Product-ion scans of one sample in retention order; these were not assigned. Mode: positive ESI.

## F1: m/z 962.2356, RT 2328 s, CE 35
strong (>30%): 893.693 925.709

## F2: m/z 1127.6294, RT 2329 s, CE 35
strong (>30%): 868.333 1026.785 1084.631 1093.347
medium (5-30%): 686.199 1046.501

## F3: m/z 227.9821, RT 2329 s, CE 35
strong (>30%): 186.888
medium (5-30%): 192.044 210.072

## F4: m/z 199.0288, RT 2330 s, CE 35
strong (>30%): 157.975 181.063
medium (5-30%): 68.906 81.995 83.897 95.061 96.853 106.877 111.078 120.837 134.972 136.068 142.096
weak (<5%): 175.827

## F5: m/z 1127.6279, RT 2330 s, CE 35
strong (>30%): 1081.365 1109.843

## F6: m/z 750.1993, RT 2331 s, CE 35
strong (>30%): 622.562 652.075 723.230
medium (5-30%): 277.952 500.040 631.051 664.974 732.339 740.507

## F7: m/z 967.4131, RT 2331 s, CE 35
strong (>30%): 902.807 928.310 943.847 949.423 950.300 952.285

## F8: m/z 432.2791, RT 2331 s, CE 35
strong (>30%): 415.308

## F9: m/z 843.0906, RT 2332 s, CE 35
strong (>30%): 560.436 616.979 820.212 831.476
medium (5-30%): 261.185

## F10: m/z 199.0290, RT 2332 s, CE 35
strong (>30%): 121.000 181.094
medium (5-30%): 83.041 85.029 94.896 99.999 104.999 107.061 114.093 122.022 125.079 125.981 135.017 137.095 139.009 162.982
weak (<5%): 128.035 129.938

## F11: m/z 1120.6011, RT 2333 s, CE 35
strong (>30%): 549.194 856.338 990.290
medium (5-30%): 790.234

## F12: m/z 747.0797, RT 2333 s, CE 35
strong (>30%): 272.601 522.386 633.643

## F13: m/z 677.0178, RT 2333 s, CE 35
strong (>30%): 419.133 641.192 641.838
medium (5-30%): 243.381

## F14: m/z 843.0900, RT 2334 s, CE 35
strong (>30%): 823.526
medium (5-30%): 686.167 788.108 824.548

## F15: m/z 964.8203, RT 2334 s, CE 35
strong (>30%): 585.931 942.913 946.984
medium (5-30%): 566.298 894.589 895.719

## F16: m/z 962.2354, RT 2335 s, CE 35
strong (>30%): 516.192 633.724 733.179 838.415 945.404

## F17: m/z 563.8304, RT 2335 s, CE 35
strong (>30%): 163.001 441.478 527.010 545.151
medium (5-30%): 312.051 426.739 518.016

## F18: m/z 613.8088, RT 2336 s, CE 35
strong (>30%): 568.065 569.934 595.350 605.120
medium (5-30%): 257.089 528.205 555.966 567.214 576.153 588.282 599.637

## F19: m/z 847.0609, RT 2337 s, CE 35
strong (>30%): 645.041 719.919 732.361 797.468 808.070
medium (5-30%): 805.715 838.600

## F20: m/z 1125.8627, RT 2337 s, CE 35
strong (>30%): 1086.070 1098.243
medium (5-30%): 1107.535

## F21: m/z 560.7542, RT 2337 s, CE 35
strong (>30%): 524.105 537.954
medium (5-30%): 277.846 322.357 330.292 418.382 430.091 454.397 464.166 480.514 488.962 491.334 513.858 515.483 520.072 541.727 543.249

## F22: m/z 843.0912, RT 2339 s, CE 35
strong (>30%): 790.465 824.485

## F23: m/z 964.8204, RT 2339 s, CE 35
strong (>30%): 714.615 880.812
medium (5-30%): 627.047 735.491

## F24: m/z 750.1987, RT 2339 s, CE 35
strong (>30%): 636.234 640.607 641.277 669.258 678.873 686.317 731.808 741.969
medium (5-30%): 403.088 481.150 714.200

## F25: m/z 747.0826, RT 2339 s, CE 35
strong (>30%): 407.021 495.510 569.136 649.797 701.710 728.806 734.453
medium (5-30%): 266.837 713.623

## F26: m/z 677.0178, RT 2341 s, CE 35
strong (>30%): 579.620 641.196 659.391
medium (5-30%): 292.103 561.056 565.407 619.975 635.777

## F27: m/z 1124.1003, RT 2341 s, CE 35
strong (>30%): 766.149 1047.524 1092.279
medium (5-30%): 414.981 434.060 770.326 1013.896

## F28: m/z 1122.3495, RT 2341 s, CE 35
strong (>30%): 778.075 878.061 990.223
medium (5-30%): 434.342 497.325 653.893 666.272 766.100 766.784 790.227 890.259 991.140 1010.228 1033.843

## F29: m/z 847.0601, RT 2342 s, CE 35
strong (>30%): 449.343 459.794 800.969 810.904 830.575
medium (5-30%): 829.063

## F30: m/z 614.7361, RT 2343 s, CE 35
strong (>30%): 519.131 578.178 596.426
medium (5-30%): 253.074 359.336 374.331 526.702 535.816 542.043 558.196 573.284 576.207 597.461 599.874 605.034

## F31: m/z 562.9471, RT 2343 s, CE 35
strong (>30%): 545.026
medium (5-30%): 352.053 373.827 448.664 466.504 474.100 517.144 524.692 526.896 544.011 554.822
weak (<5%): 525.851 527.873

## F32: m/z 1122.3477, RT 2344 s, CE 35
strong (>30%): 778.120 990.015
medium (5-30%): 765.930 778.782 791.036 870.298 878.318 879.113 890.089 890.994 970.334 991.151 1077.420 1097.450
weak (<5%): 746.009 786.407

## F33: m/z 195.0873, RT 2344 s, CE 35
strong (>30%): 138.015
medium (5-30%): 133.150 176.989
weak (<5%): 139.067 154.196

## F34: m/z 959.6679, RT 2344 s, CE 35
strong (>30%): 804.829 813.184 817.775 842.261 929.332 942.212
medium (5-30%): 433.373

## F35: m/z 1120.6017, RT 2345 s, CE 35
strong (>30%): 890.227 990.381 1065.471
medium (5-30%): 878.334 1049.027 1100.682

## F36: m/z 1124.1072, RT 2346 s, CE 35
strong (>30%): 493.568 729.368
medium (5-30%): 997.671

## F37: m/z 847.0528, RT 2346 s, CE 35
strong (>30%): 273.494

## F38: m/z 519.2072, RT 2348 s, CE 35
strong (>30%): 271.124 501.232
medium (5-30%): 281.277 289.805 393.144 432.888 472.893 475.041 483.083 499.769 510.473 511.384
weak (<5%): 438.879 460.367 481.183

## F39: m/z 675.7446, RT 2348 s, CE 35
strong (>30%): 494.025 629.330

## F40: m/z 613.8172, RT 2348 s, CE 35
strong (>30%): 480.412 517.930 567.095 577.751
medium (5-30%): 447.919 482.974 485.999 488.768 537.225 558.662 567.841 570.544 583.635 593.129 595.146 595.927

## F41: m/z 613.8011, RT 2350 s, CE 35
strong (>30%): 440.083 448.249 567.319 578.664 595.871 597.966
medium (5-30%): 250.254 303.785 355.097 442.023 469.176 524.757 579.532 589.959 595.011

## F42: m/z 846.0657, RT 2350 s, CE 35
strong (>30%): 770.412 781.041
medium (5-30%): 422.197 801.570 807.203 829.743

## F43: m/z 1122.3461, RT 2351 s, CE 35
strong (>30%): 878.190 890.480 990.225 991.108
medium (5-30%): 665.972 678.139 778.276 790.318 878.976 891.237 970.365 1086.440 1104.475
weak (<5%): 655.254 667.160 765.999

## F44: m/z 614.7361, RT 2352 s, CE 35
strong (>30%): 405.712 417.668 501.276 517.242 527.653 548.332 567.697 573.308 596.092 597.470
medium (5-30%): 412.438

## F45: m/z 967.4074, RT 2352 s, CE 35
strong (>30%): 940.171
medium (5-30%): 938.671 948.951
weak (<5%): 947.661

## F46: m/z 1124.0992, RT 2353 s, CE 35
strong (>30%): 881.058 894.424 1072.136
medium (5-30%): 566.903 870.769 918.635 992.149 1087.613

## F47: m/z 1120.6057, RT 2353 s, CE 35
strong (>30%): 990.448
medium (5-30%): 574.447 836.981 890.068 1013.075 1021.011 1093.163

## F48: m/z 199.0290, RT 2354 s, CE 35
strong (>30%): 92.992 111.021 158.028 181.036
medium (5-30%): 68.938 83.960 97.058 98.924 106.946 109.009 114.136 117.061 121.069 126.065 142.105 152.835 163.205
weak (<5%): 85.049 170.935

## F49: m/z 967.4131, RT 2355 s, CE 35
strong (>30%): 940.889 944.872
medium (5-30%): 921.587 925.202 948.086 959.424

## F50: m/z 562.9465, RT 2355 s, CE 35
strong (>30%): 503.658 527.456 544.008 544.826 545.431
medium (5-30%): 177.813 191.128 377.194 392.900 505.011 517.530 518.524 534.746 548.375
weak (<5%): 516.810 524.222

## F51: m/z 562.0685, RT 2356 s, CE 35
strong (>30%): 517.329 525.430 526.199 543.187
medium (5-30%): 218.050 454.298 517.938

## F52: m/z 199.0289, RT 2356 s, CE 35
strong (>30%): 157.968 181.042
medium (5-30%): 70.883 71.960 74.098 79.059 81.005 86.046 93.046 94.002 95.114 96.959 100.023 106.881 108.064 110.964 120.950 128.027 153.086 157.185 162.852 170.934

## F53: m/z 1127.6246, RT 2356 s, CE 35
strong (>30%): 642.109 980.892 1065.671

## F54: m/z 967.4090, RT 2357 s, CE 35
strong (>30%): 950.115
medium (5-30%): 867.286

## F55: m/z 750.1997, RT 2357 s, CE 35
strong (>30%): 580.146 688.588 713.345 726.280 733.316
medium (5-30%): 735.917

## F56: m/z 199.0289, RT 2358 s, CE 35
strong (>30%): 157.987 181.056
medium (5-30%): 79.104 80.918 82.949 86.009 92.974 94.093 95.009 97.112 98.025 107.019 108.048 110.937 111.974 120.859 125.019 126.057 128.124 134.946 139.116 163.052

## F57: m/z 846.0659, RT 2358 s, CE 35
strong (>30%): 837.115
medium (5-30%): 748.057 817.526 822.177 828.688 830.925 837.945

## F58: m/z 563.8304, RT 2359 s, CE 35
strong (>30%): 177.316 500.721 522.887 545.752

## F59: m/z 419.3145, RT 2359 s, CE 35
strong (>30%): 216.967 233.193 247.115 292.847 378.316 395.473 401.157
medium (5-30%): 149.122 338.243

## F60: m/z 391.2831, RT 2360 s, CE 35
strong (>30%): 278.811 347.306 375.204
medium (5-30%): 113.912 149.162 150.022 167.809 260.865 279.899 346.018 355.004 369.195 373.826

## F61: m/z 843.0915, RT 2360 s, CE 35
strong (>30%): 810.512 829.233
medium (5-30%): 273.009 752.403 819.896 826.099

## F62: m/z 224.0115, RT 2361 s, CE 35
strong (>30%): 182.875 207.065
medium (5-30%): 206.257
weak (<5%): 180.034

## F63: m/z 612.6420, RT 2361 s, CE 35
strong (>30%): 357.231 575.644 595.043 605.257
medium (5-30%): 341.828 561.624 574.143 576.734 589.775 595.736

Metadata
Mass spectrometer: LTQ-FT (Thermo Fisher Scientific)
Sample: blank injection
Title: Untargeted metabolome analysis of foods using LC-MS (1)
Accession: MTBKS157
